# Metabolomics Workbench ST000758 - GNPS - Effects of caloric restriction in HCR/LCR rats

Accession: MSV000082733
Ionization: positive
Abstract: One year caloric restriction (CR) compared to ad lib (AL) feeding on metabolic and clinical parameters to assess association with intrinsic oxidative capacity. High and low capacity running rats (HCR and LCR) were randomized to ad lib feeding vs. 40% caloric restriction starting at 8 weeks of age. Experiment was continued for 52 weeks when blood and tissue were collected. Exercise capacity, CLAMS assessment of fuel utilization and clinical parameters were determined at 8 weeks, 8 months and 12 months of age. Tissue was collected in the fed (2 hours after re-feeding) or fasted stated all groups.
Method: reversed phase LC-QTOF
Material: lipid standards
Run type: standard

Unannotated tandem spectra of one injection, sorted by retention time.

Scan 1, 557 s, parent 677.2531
<pre>
360.3517;115
361.3549;148
362.3570;28
640.6256;26
641.6301;999
642.6343;421
659.6420;19
660.6457;11
</pre>

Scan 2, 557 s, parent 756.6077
<pre>
337.2405;177
355.2527;74
360.3575;10
397.2956;27
416.3079;11
635.5256;7
636.5211;9
636.5590;12
694.3723;5
696.5861;382
714.5988;32
754.1769;8
754.2128;6
756.6049;999
</pre>

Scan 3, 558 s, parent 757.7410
<pre>
83.0878;33
100.1129;270
337.2415;325
338.2480;227
355.2503;142
356.2545;67
356.2710;74
360.3439;20
397.2875;25
397.3001;35
398.2923;32
416.3128;59
417.3088;43
637.5250;36
696.5850;94
697.5874;953
715.6254;24
740.5970;19
757.7416;999
</pre>

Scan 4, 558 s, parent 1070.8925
<pre>
301.1438;16
413.2670;925
414.2694;17
431.2742;14
663.4580;40
680.4767;15
680.6215;999
1070.8975;853
</pre>

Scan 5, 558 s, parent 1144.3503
<pre>
267.0086;8
281.0490;25
297.0850;13
299.0592;6
341.0176;28
341.0389;5
355.0708;104
359.0259;6
371.1036;160
429.0909;70
445.1201;111
486.4937;6
503.1081;20
519.1434;17
680.6041;6
799.1667;7
1144.3507;999
</pre>

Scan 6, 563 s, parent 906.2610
<pre>
207.0324;20
221.0848;90
225.0434;14
239.0951;12
266.9994;19
281.0516;98
295.1033;39
299.0621;27
341.0184;116
355.0705;322
359.0283;29
369.1220;18
400.9850;20
415.0365;39
429.0887;453
489.0548;20
503.1069;55
577.1253;21
651.1436;25
889.2308;46
903.3471;21
906.2556;999
</pre>

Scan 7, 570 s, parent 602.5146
<pre>
88.1137;534
212.1189;18
441.3165;27
483.3650;139
585.4302;15
585.5480;128
602.5186;999
</pre>

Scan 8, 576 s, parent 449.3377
<pre>
59.0625;563
328.9760;29
430.9206;67
449.3392;999
</pre>

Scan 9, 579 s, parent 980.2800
<pre>
147.0657;14
207.0324;19
221.0846;87
225.0431;14
266.9992;13
281.0517;166
295.1034;44
299.0623;54
341.0181;93
355.0702;217
359.0279;25
369.1219;29
400.9850;12
415.0368;65
429.0884;315
489.0524;14
503.1071;280
725.1586;14
963.2481;63
963.7260;31
977.1132;21
980.2725;999
</pre>

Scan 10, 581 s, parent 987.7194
<pre>
281.0495;13
282.0491;13
283.0509;23
284.0479;14
344.0188;13
345.0107;17
357.0656;25
358.0687;25
359.0647;20
418.0357;15
430.0916;14
431.0840;24
432.0886;33
433.0839;35
434.0851;22
505.1109;21
506.1015;20
507.1025;25
508.1042;21
970.2364;12
984.5474;13
987.7125;999
</pre>

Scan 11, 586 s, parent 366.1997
<pre>
81.0713;12
88.1132;610
102.1277;13
105.0696;13
133.0861;19
149.0243;64
167.1080;17
201.0494;89
219.0586;19
262.0084;26
263.0128;16
279.0925;999
280.3187;16
280.9263;16
295.2274;90
305.9036;79
313.2383;48
331.2533;47
331.2799;18
349.2604;80
349.2978;110
366.1979;206
</pre>

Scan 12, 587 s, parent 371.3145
<pre>
59.0631;183
88.1136;104
89.1164;54
101.0589;19
102.1284;35
111.0441;160
129.0527;238
166.9513;295
184.9630;78
194.9574;136
194.9647;32
268.2611;165
268.2771;78
268.9773;999
270.0433;56
271.1472;75
335.2245;188
353.2655;64
354.2073;100
354.3420;43
354.3637;322
355.0637;22
</pre>

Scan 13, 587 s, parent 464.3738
<pre>
73.0522;43
74.0991;679
88.1132;110
115.0618;43
149.0207;199
149.0446;49
167.0350;26
213.0447;59
223.0624;60
260.8673;33
341.0191;31
343.0173;159
343.0400;56
403.9405;122
429.0812;132
429.0982;42
431.0810;195
447.1031;43
447.1204;135
447.3490;306
464.3794;999
</pre>

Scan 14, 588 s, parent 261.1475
<pre>
98.9757;999
99.9802;325
116.9176;143
116.9916;36
141.0025;39
158.9944;312
159.0011;208
159.0340;413
159.9977;292
177.0058;176
201.0015;351
201.0315;94
201.0956;94
219.0376;195
220.0906;147
</pre>

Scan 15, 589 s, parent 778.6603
<pre>
193.0195;33
209.0098;36
221.0473;128
237.0403;112
239.0606;42
253.0386;28
255.0567;21
461.2906;21
473.3268;119
479.3124;77
489.3266;40
491.3422;203
507.3390;58
507.4436;67
535.4693;43
725.6246;58
731.5850;74
743.6213;999
760.6542;20
761.6273;212
761.6608;31
778.6563;843
</pre>

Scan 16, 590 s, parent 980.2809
<pre>
147.0654;5
221.0813;22
281.0522;54
291.2264;11
295.1015;9
299.0593;14
341.0136;19
355.0699;59
369.1283;10
415.0324;24
429.0910;101
489.0536;8
503.1082;95
655.5019;10
725.1665;8
944.8010;14
963.2469;17
963.7362;160
980.2780;999
</pre>

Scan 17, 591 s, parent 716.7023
<pre>
59.0630;109
88.1106;11
356.9719;17
369.0179;10
374.9872;18
399.0239;11
403.0034;11
445.1963;12
446.2064;6
513.2081;6
609.2612;6
639.3337;14
651.3537;10
680.6400;15
716.7021;999
</pre>

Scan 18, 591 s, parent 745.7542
<pre>
88.1134;266
545.4678;17
659.3948;7
743.3342;9
745.7539;999
</pre>

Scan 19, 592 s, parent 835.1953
<pre>
355.0786;77
357.0643;26
445.1974;80
448.3152;29
530.7284;132
531.7407;218
532.7264;42
532.7432;87
532.7653;31
533.7487;31
610.8735;201
625.1545;34
710.8260;36
715.4591;608
715.4815;121
715.5110;36
716.4532;81
720.6338;49
775.4438;50
775.4596;143
775.4919;63
835.1965;999
</pre>

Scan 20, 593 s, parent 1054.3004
<pre>
207.0325;15
221.0844;79
225.0426;11
239.0946;12
281.0513;117
295.1033;41
299.0616;38
341.0180;52
355.0699;267
359.0279;13
369.1222;29
400.9832;11
415.0366;49
429.0886;188
489.0554;12
503.1075;182
577.1263;58
799.1817;12
1021.2372;11
1037.2688;82
1050.8900;24
1054.2927;999
</pre>

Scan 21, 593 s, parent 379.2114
<pre>
88.1114;41
103.1268;59
149.0229;308
172.9442;57
196.9432;20
198.9617;41
214.9541;999
232.9704;296
256.9662;311
256.9995;109
258.9286;195
258.9626;749
259.0342;23
274.9696;97
319.0023;52
319.1888;52
337.1329;53
362.2402;28
379.2113;142
</pre>

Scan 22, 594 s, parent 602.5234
<pre>
88.1133;999
441.3350;34
483.3876;141
585.4276;78
</pre>

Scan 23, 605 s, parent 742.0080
<pre>
468.4106;6
576.8428;10
577.8521;242
659.9274;107
706.6737;8
739.6276;6
742.0048;999
</pre>

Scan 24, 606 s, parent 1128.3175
<pre>
207.0319;13
221.0842;70
225.0425;10
239.0945;11
281.0507;82
295.1030;43
299.0613;27
341.0177;49
355.0695;208
359.0281;13
369.1215;33
415.0361;31
429.0879;238
489.0544;12
503.1064;112
577.1249;40
651.1434;23
873.1992;9
1095.2538;16
1111.2867;101
1124.6820;24
1128.3099;999
</pre>

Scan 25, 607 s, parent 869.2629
<pre>
563.7975;17
563.8177;7
564.8016;342
565.8077;253
566.7950;28
566.8229;14
580.8481;6
596.8600;11
597.8536;6
612.8867;167
613.8898;75
621.8636;6
869.2601;999
</pre>

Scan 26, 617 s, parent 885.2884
<pre>
579.8215;26
580.8285;313
581.8344;180
582.8363;16
583.8337;6
611.8806;14
612.8835;161
613.8906;91
614.8967;12
825.4886;7
882.4330;8
885.2884;999
</pre>

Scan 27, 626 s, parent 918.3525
<pre>
611.9134;64
612.8838;363
613.8889;999
614.8972;371
615.3099;14
615.3461;10
615.5142;81
615.7056;20
615.8936;77
915.3979;59
918.3467;850
</pre>

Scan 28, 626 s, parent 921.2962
<pre>
612.8830;29
613.8895;195
614.8942;586
615.8969;999
616.9005;890
617.9026;33
633.8589;22
918.3477;56
</pre>

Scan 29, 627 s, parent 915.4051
<pre>
608.8931;20
609.8649;153
610.8709;959
611.8774;999
612.8834;737
613.8898;353
614.8938;49
912.3887;33
</pre>

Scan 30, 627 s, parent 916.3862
<pre>
609.8633;10
609.9116;19
610.8716;207
611.8763;999
612.8826;936
613.8895;584
614.8934;91
913.3849;52
</pre>

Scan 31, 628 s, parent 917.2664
<pre>
610.8987;48
611.8774;272
612.8820;999
613.8882;792
614.8954;180
615.8959;18
914.3936;53
</pre>

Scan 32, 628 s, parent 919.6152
<pre>
611.8967;19
612.8845;117
613.8877;772
614.8912;999
615.8998;201
616.8992;12
916.3969;41
</pre>

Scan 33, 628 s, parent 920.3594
<pre>
612.8864;18
613.8900;245
614.8936;491
615.8961;529
616.9010;36
917.3967;13
920.3509;999
</pre>

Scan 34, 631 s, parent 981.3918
<pre>
88.1141;98
281.0500;47
291.2323;46
292.2364;32
347.2589;30
355.0736;48
356.0754;52
429.0880;54
430.0861;52
503.1156;27
504.1039;63
613.8826;34
634.8801;33
655.4890;85
656.4981;68
921.2933;100
921.3264;36
922.2974;285
923.3065;999
963.7114;93
964.7350;715
981.3829;890
</pre>

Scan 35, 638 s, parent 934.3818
<pre>
597.8524;8
612.8881;26
613.8892;223
614.8901;17
627.8943;9
628.9120;44
629.9179;452
630.9211;43
645.9547;8
749.4296;7
857.7025;10
917.7740;7
931.4013;8
934.3788;999
</pre>

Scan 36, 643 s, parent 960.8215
<pre>
673.5093;29
691.5227;30
707.5254;8
709.5353;8
900.7792;7
925.7752;37
925.8037;71
940.7516;7
943.8018;207
960.8242;999
</pre>

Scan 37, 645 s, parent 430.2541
<pre>
88.1136;992
102.1260;100
133.0942;11
255.1937;47
269.1353;16
281.9379;17
325.9666;143
333.3019;95
343.2983;37
384.3335;150
388.2055;39
395.2926;79
395.3585;20
413.2642;80
413.3021;100
413.3287;60
413.3609;20
413.3767;60
430.2562;999
</pre>

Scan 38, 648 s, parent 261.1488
<pre>
88.1148;57
98.9764;999
99.0823;57
99.9794;384
140.0002;315
140.9787;72
141.0056;114
141.0449;104
158.0176;55
159.0000;298
159.0313;246
159.0506;131
159.9981;187
160.0154;69
160.0292;146
163.1433;56
181.1552;74
200.9299;175
201.0194;210
201.0626;202
242.9670;154
244.1521;69
</pre>

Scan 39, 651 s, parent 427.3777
<pre>
88.1185;55
102.1335;422
139.1077;104
149.0179;179
185.1167;907
203.1256;490
220.9091;87
256.9634;188
262.9781;237
263.0077;95
263.0191;48
288.9285;149
289.0077;50
315.2537;260
324.3313;158
344.9719;54
344.9880;258
366.9470;112
367.1227;112
410.2782;119
410.3991;148
427.3716;999
</pre>

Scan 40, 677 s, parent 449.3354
<pre>
59.0623;999
88.1105;33
102.1281;91
173.1163;81
214.9600;39
222.9100;13
241.0628;41
368.3388;34
380.9568;34
386.3447;34
389.1086;52
405.0387;35
414.3014;89
414.3416;54
</pre>

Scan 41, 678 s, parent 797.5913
<pre>
161.1315;47
309.2180;69
327.2101;31
369.2247;117
369.3518;999
387.2357;34
523.4698;87
524.4766;109
527.2078;60
538.4932;30
552.5060;31
615.7473;43
677.3526;101
737.3793;71
737.3984;94
737.4407;44
737.5766;868
737.6220;53
746.5090;95
748.4982;24
755.5866;333
797.6015;688
</pre>

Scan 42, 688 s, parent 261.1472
<pre>
98.9759;999
99.9796;358
116.9868;66
140.0019;199
140.9792;47
141.0042;149
141.0397;105
158.0119;54
158.9962;375
159.0325;139
159.9994;267
160.0370;155
177.0074;49
177.0458;45
200.0252;52
200.0592;61
200.9371;69
201.0235;113
201.0599;187
201.0981;87
226.1464;69
226.1783;46
</pre>

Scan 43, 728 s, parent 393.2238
<pre>
57.0722;34
71.0874;54
72.0911;23
113.1322;35
114.1368;27
149.0230;999
150.0264;890
151.0279;551
167.0337;130
168.0376;116
169.0381;104
261.1463;18
262.1509;25
263.1530;18
272.9400;45
279.1581;13
280.1609;101
281.1650;91
290.9497;28
332.9332;17
333.0198;19
333.1360;20
</pre>

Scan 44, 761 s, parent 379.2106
<pre>
88.1127;105
98.9758;57
149.0229;393
154.9315;51
172.9411;109
196.9430;64
214.9543;999
232.9666;158
249.0724;65
257.0015;146
258.9456;53
258.9641;372
274.9786;82
275.0138;205
276.9569;62
276.9790;69
318.9830;81
319.0047;199
319.0931;59
319.1939;59
362.2268;47
379.2144;161
</pre>

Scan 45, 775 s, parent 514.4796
<pre>
88.1130;956
102.1293;57
289.9650;55
497.4566;108
514.4812;999
</pre>

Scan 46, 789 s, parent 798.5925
<pre>
113.1332;16
149.0229;182
167.0333;66
261.1468;33
279.1594;89
391.2842;999
408.3102;31
738.4519;14
798.5827;102
</pre>

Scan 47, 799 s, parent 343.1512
<pre>
88.1146;166
89.1186;49
102.1284;70
105.0321;195
138.9662;41
163.0760;740
180.9792;35
181.0177;35
196.9262;36
199.0297;92
222.9836;39
238.9705;207
240.2326;999
261.1093;105
282.9403;44
282.9688;138
283.0454;87
283.1499;44
313.0052;46
325.2201;47
326.2924;47
326.3064;320
</pre>

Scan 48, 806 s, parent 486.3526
<pre>
88.1140;307
102.1269;12
128.9552;13
425.9782;47
486.3591;999
</pre>

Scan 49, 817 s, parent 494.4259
<pre>
60.0845;23
88.1125;40
102.1283;999
103.1316;419
104.1355;46
164.9528;13
</pre>

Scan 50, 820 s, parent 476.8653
<pre>
88.1137;230
303.0475;426
416.9203;999
</pre>

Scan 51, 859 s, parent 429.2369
<pre>
59.0609;7
88.1123;53
102.1292;33
103.1327;11
165.0915;13
283.0110;8
309.1778;20
314.8394;16
326.9697;8
343.0430;13
368.9915;9
369.2000;33
383.3294;275
429.2390;999
</pre>

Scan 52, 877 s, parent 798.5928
<pre>
113.1330;22
149.0228;186
167.0339;63
261.1478;40
279.1588;81
391.2836;999
408.3132;31
738.4360;27
</pre>

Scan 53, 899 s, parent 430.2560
<pre>
59.0638;15
88.1131;999
102.1258;46
151.0987;18
325.9992;26
333.3003;184
344.8983;40
344.9813;36
350.3276;36
369.9381;55
384.3360;113
413.3016;93
413.3564;88
</pre>

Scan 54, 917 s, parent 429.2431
<pre>
88.1145;46
102.1276;30
165.0921;19
221.0096;7
309.1797;20
342.9548;17
369.1987;70
371.1738;9
383.3299;250
405.9355;18
429.2401;999
</pre>

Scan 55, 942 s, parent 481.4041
<pre>
88.1132;769
89.1166;289
90.1209;63
102.1295;79
256.9612;106
257.0029;411
275.0132;364
281.0549;56
300.9928;72
318.9980;126
338.9712;122
358.9487;47
361.0055;63
361.0388;79
379.0165;193
379.0556;48
413.2582;168
420.9713;297
446.3774;149
464.3723;89
464.3921;54
481.3997;999
</pre>

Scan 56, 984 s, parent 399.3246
<pre>
88.1133;36
145.1030;22
173.0979;59
175.1105;17
180.9769;21
199.0750;47
234.8985;20
256.9651;195
274.9774;53
279.0587;15
296.9585;27
299.1627;71
338.9046;13
338.9678;525
339.0709;35
339.1543;26
353.3231;26
356.9748;71
357.0038;15
381.3156;219
382.3669;78
399.3243;999
</pre>

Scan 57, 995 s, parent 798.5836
<pre>
113.1328;19
149.0233;181
167.0336;67
261.1484;29
279.1593;88
391.2838;999
408.3078;27
798.5820;100
</pre>

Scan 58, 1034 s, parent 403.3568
<pre>
59.0633;147
88.1116;537
89.1161;48
98.9749;76
102.1263;103
129.0198;58
139.0026;120
280.9254;128
282.9250;214
282.9772;427
289.2733;173
298.9905;461
300.9451;44
306.2953;89
342.9652;777
343.1444;282
367.3379;438
369.2321;98
385.3122;100
385.3503;649
386.2533;50
386.3490;999
</pre>

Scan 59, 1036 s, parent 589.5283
<pre>
59.0623;392
88.1123;12
413.2691;398
470.3592;113
529.2705;60
589.5258;999
</pre>

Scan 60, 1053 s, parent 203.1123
<pre>
82.9989;623
83.9997;29
101.0088;999
101.9494;210
102.9605;37
105.0678;27
111.0044;39
119.0187;209
142.9773;69
143.0196;248
143.0554;497
151.0743;39
155.0862;39
161.0300;120
161.0662;317
161.0946;40
161.1015;33
161.9659;130
173.1068;42
186.0795;65
186.1191;68
203.1108;225
</pre>

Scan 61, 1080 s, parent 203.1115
<pre>
82.9992;642
101.0088;999
105.0708;30
111.0053;43
119.0192;225
123.0808;33
125.0296;37
143.0190;255
143.0540;479
150.0914;34
157.0996;42
161.0271;68
161.0657;322
161.0961;71
161.9691;50
168.1019;82
173.1035;37
185.0419;76
185.0911;38
185.1313;30
186.1120;46
203.1110;174
</pre>

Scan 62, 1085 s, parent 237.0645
<pre>
54.9881;37
56.9664;39
57.0709;15
71.9591;25
88.1149;33
88.9376;14
98.9754;999
99.0109;51
116.9690;144
116.9877;79
117.0204;24
135.0441;17
158.9955;454
159.0333;200
177.0078;132
177.0448;89
177.0753;29
179.1191;20
195.0363;150
219.0191;90
219.0552;96
219.0907;22
</pre>

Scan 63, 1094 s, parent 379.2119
<pre>
98.9735;25
149.0226;92
154.9313;60
172.9429;171
196.9428;100
214.9540;999
216.9514;30
232.9640;217
240.9814;25
249.0794;23
256.9653;262
257.0020;121
257.9678;39
258.9444;124
258.9689;87
274.9743;87
275.0101;82
276.9527;36
276.9707;39
319.0019;84
319.0295;24
379.2109;24
</pre>
